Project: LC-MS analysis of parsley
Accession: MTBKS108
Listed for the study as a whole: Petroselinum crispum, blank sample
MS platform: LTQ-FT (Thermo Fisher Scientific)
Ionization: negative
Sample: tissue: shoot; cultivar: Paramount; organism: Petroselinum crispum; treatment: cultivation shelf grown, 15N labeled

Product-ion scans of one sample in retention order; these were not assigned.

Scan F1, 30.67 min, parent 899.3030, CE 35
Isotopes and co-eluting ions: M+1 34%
411.253[100], 487.081[4]

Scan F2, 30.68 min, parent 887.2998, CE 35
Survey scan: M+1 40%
475.245[100], 411.287[17], 869.291[3]

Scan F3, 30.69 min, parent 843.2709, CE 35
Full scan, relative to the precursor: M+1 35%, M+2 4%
431.186[100], 411.216[64], 825.273[10], 513.424[9], 798.338[4], 475.240[4]
679.069[3], 824.333[3], 528.139[2], 412.404[2], 543.382[2]

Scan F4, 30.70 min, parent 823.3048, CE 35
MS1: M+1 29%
411.438[100], 413.323[60], 807.456[42], 471.298[23], 667.382[22], 781.373[20]
611.760[19], 761.297[14], 649.478[14], 793.017[12], 759.330[12], 528.108[11]
325.093[9], 517.519[8], 705.213[7], 287.298[6], 542.472[6], 624.613[6]

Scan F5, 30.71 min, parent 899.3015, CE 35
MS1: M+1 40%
411.263[100], 486.693[6]

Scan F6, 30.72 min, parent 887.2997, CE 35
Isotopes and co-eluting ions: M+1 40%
475.308[100], 411.302[11]

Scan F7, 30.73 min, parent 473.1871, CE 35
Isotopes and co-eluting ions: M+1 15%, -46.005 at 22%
427.349[100]

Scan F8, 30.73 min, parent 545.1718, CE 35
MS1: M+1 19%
501.151[100], 527.055[23], 502.342[18], 383.257[14], 481.052[7], 412.097[6]
278.943[5], 498.553[5], 499.308[5], 459.024[4], 254.958[4], 288.840[3]
317.286[3], 371.821[3], 508.911[2], 439.420[2], 277.236[2], 395.270[2]

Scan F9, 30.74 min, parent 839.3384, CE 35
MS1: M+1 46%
411.300[100], 795.535[87], 825.423[48], 660.236[46], 809.263[46], 547.148[39]
820.376[39], 737.500[37], 773.232[31], 821.581[28], 604.454[25], 725.002[25]
764.992[25], 677.237[24], 325.170[24], 823.896[23], 603.335[23], 342.338[22]

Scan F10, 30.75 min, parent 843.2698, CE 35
431.149[100], 411.203[62], 513.234[31], 529.285[20], 753.313[10], 800.009[9]
825.478[8], 528.176[6], 712.386[6], 505.267[6], 369.927[5], 594.975[5]
799.380[5], 806.618[4], 475.354[4], 546.361[4], 487.389[3], 595.677[3]

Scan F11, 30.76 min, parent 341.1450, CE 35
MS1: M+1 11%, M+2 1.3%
295.176[100], 178.847[5], 161.037[3]

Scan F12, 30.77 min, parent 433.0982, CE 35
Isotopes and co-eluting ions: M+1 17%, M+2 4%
301.117[100], 415.154[62], 257.101[22], 168.010[21], 239.143[11], 283.131[10]
169.036[7], 150.019[7], 167.048[7], 389.227[6], 223.152[6], 343.259[4]
179.095[3], 125.012[2], 151.041[2], 299.178[2]

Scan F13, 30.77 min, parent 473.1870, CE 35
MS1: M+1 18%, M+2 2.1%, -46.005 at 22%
427.341[100]

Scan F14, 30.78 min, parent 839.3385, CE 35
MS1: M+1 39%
411.338[100], 821.455[63], 777.199[40], 493.450[32], 566.090[29], 820.773[27]
457.315[22], 475.435[22], 413.420[20], 571.234[18], 385.269[17], 663.107[16]
752.334[13], 343.300[12], 781.358[12], 769.419[11], 489.090[11], 660.487[11]

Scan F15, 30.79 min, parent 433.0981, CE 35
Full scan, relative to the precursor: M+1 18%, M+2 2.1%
301.056[100], 415.158[64], 167.964[25], 257.040[21], 239.167[10], 149.960[9]
283.105[9], 169.055[9], 389.188[7], 167.063[6], 179.072[4], 149.033[3]
223.110[3], 150.918[3], 343.177[3], 125.049[2]

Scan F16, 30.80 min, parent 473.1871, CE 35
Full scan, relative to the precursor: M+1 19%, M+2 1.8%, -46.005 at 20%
427.229[100]

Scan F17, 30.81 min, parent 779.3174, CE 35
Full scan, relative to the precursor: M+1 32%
411.322[100], 735.298[30], 465.138[20], 449.316[19], 757.399[11], 663.292[9]
689.393[9], 443.010[7], 627.247[6], 367.240[5], 632.157[5], 325.042[5]
332.881[5], 604.377[4], 289.248[4], 330.908[4], 655.300[4], 681.416[4]

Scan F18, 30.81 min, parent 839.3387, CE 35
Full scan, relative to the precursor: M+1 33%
411.273[100], 821.376[40], 340.115[35], 603.408[28], 803.346[26], 412.193[25]
476.341[24], 705.408[21], 792.520[21], 819.556[20], 415.118[19], 392.946[18]
808.993[16], 574.492[16], 802.419[15], 361.387[14], 625.465[12], 541.131[12]

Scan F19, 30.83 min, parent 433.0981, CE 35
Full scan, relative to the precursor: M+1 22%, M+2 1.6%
301.099[100], 415.222[63], 257.148[24], 168.005[23], 239.125[11], 283.140[8]
149.947[7], 166.949[7], 168.939[5], 389.200[5], 223.080[5], 179.066[4]
150.961[3], 343.158[3], 125.077[3]

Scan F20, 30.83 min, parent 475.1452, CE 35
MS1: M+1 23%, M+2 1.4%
457.285[100], 428.267[78], 429.271[45], 415.259[35], 411.234[27], 299.218[24]
157.013[21], 174.990[18], 359.332[12], 395.179[10], 439.266[10], 413.286[10]
173.062[10], 427.205[8], 369.441[6], 237.149[5], 178.949[5], 412.194[4]

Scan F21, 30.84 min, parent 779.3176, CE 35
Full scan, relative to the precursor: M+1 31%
411.189[100], 465.234[16], 761.349[12], 735.468[10], 449.272[7], 732.974[4]
617.359[4], 680.971[3], 413.494[3], 332.269[2], 626.468[2], 649.305[2]

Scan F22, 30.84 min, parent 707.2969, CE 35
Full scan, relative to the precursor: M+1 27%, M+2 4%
689.422[100], 663.308[78], 698.586[73], 391.382[42], 411.136[39], 545.199[36]
339.356[36], 603.321[33], 609.285[32], 611.354[31], 515.790[30], 449.482[29]
541.737[25], 559.237[23], 397.126[23], 293.116[21], 535.308[20], 353.157[16]

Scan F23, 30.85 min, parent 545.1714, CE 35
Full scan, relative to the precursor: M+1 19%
501.174[100], 527.419[20], 469.244[15], 483.359[10], 383.099[6], 369.282[5]
411.274[4], 457.292[4], 499.399[3], 279.262[3], 280.936[3], 351.405[3]
361.269[3], 455.285[3], 198.998[3], 341.364[2], 367.887[2]

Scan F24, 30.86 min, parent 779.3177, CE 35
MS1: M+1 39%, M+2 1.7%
411.293[100], 761.268[13], 465.195[10], 735.414[10], 734.245[10], 642.284[5]
529.459[5], 449.150[5], 269.296[4], 469.113[4], 333.368[4], 412.183[4]
367.184[4], 692.503[4], 435.092[4], 627.357[3], 711.345[2]

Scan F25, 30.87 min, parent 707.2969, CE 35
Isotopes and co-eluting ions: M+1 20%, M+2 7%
587.965[100], 689.392[74], 660.962[44], 433.185[36], 411.101[35], 589.512[32]
654.846[27], 351.250[25], 361.013[25], 487.098[20], 587.304[18], 644.966[17]
676.633[16], 551.428[15], 309.196[15], 591.277[15], 698.263[13], 339.167[13]

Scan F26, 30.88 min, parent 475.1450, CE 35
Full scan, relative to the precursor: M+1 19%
428.194[100], 457.142[92], 429.317[71], 411.193[39], 415.254[38], 359.205[15]
412.298[14], 431.052[13], 175.046[11], 299.252[10], 439.184[9], 157.039[8]
173.130[7], 413.209[7], 395.189[7], 237.094[6], 399.211[5], 369.141[4]

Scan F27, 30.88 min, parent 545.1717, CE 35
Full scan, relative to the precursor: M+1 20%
501.288[100], 499.116[23], 527.292[21], 309.093[10], 369.448[9], 513.374[9]
288.918[9], 375.287[8], 517.303[6], 377.125[6], 493.255[5], 467.874[5]
415.295[5], 457.328[5], 183.194[4], 471.431[4], 509.429[4], 473.274[3]

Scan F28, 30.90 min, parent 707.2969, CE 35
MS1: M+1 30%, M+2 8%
689.346[100], 687.331[31], 510.959[28], 677.149[22], 543.107[19], 431.243[15]
661.122[15], 684.902[13], 469.011[12], 631.596[12], 449.319[11], 604.302[11]
690.450[10], 481.217[10], 514.067[10], 579.244[9], 530.154[9], 688.406[8]

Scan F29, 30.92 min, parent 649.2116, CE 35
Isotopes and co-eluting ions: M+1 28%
411.207[100], 631.334[9], 605.250[7], 481.340[7], 562.977[7], 533.274[7]
497.530[6], 587.688[5], 545.219[3], 613.391[3], 329.242[2]

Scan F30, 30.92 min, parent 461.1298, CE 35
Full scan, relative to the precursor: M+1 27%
355.134[100], 337.132[61], 193.033[16]
